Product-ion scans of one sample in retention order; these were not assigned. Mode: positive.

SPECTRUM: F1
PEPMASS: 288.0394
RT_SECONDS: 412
253.0651 : 100
218.0947 : 51
217.0884 : 32
255.0618 : 30
254.0683 : 20
202.0750 : 14
236.0400 : 13
143.0745 : 10
191.0874 : 9
238.0323 : 7
81.0693 : 5
237.0374 : 5
219.0964 : 5
121.0014 : 4

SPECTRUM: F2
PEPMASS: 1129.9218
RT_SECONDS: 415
359.2948 : 100
360.2980 : 26
753.6025 : 11
341.2843 : 9
735.5917 : 6
754.6063 : 6
361.3014 : 4
736.5956 : 3

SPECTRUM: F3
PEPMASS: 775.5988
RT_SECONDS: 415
399.2868 : 100
400.2901 : 29
359.2943 : 12
755.5322 : 4
360.2981 : 4
401.2932 : 3

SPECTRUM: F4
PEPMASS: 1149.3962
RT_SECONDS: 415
773.0781 : 100
772.5753 : 97
399.2870 : 90
775.5850 : 57
773.5794 : 50
587.4356 : 31
776.5905 : 25
774.0812 : 21
587.9376 : 21
400.2916 : 18
961.2272 : 12
763.5703 : 10
764.0772 : 10
774.5785 : 10

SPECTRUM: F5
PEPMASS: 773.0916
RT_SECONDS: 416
399.2867 : 100
400.2899 : 21
359.2941 : 13
755.5278 : 4
360.2964 : 3

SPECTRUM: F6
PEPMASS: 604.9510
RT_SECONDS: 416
359.2946 : 100
360.2975 : 23
433.2667 : 18
357.2797 : 17
415.2515 : 14
149.1319 : 12
397.2422 : 9
249.1860 : 9
341.2842 : 9
163.1474 : 8
135.1155 : 6
263.2000 : 6
451.2739 : 5
195.1360 : 5

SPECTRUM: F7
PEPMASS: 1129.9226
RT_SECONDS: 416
359.2947 : 100
360.2979 : 27
753.6025 : 11
341.2841 : 9
735.5920 : 6
754.6070 : 6
361.3013 : 3
736.5950 : 3

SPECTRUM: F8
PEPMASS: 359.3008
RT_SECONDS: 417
135.1167 : 100
95.0852 : 75
121.1010 : 74
149.1324 : 71
107.0853 : 66
109.1011 : 49
81.0695 : 39
93.0693 : 35
147.1164 : 28
163.1483 : 28
133.1007 : 26
119.0855 : 21
79.0543 : 17
123.1164 : 17

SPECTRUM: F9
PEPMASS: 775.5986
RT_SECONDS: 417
399.2870 : 100
400.2906 : 27
359.2944 : 13
755.5262 : 4
401.2925 : 4
360.2975 : 3

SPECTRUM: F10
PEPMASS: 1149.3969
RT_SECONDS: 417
399.2872 : 100
772.5760 : 95
773.0784 : 86
775.5856 : 53
773.5795 : 47
587.4357 : 24
776.5886 : 22
400.2910 : 20
587.9373 : 16
774.0809 : 15
764.0709 : 11
763.5716 : 8
588.4381 : 7
774.5803 : 7

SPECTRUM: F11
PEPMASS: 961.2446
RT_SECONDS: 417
399.2866 : 100
359.2951 : 53
587.4337 : 47
772.5747 : 35
587.9381 : 32
773.0773 : 30
400.2923 : 24
736.5558 : 20
773.5784 : 20
737.0582 : 17
360.2990 : 16
557.4098 : 14
557.9116 : 13
763.5740 : 13

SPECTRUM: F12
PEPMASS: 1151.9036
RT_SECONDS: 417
399.2873 : 100
773.0769 : 78
772.5760 : 72
775.5848 : 55
773.5798 : 47
776.5876 : 27
400.2911 : 25
774.0817 : 18
587.4358 : 17
587.9373 : 17
764.0741 : 9
774.5794 : 9
961.2266 : 8
763.5706 : 7

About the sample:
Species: Homo sapiens
Instrument: maXis
Preparation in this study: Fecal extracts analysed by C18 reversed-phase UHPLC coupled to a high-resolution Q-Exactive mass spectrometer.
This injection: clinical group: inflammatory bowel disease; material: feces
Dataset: IBD Severity Part 2 Human Samples
Tags: Human, IBD, Fecal, Serum
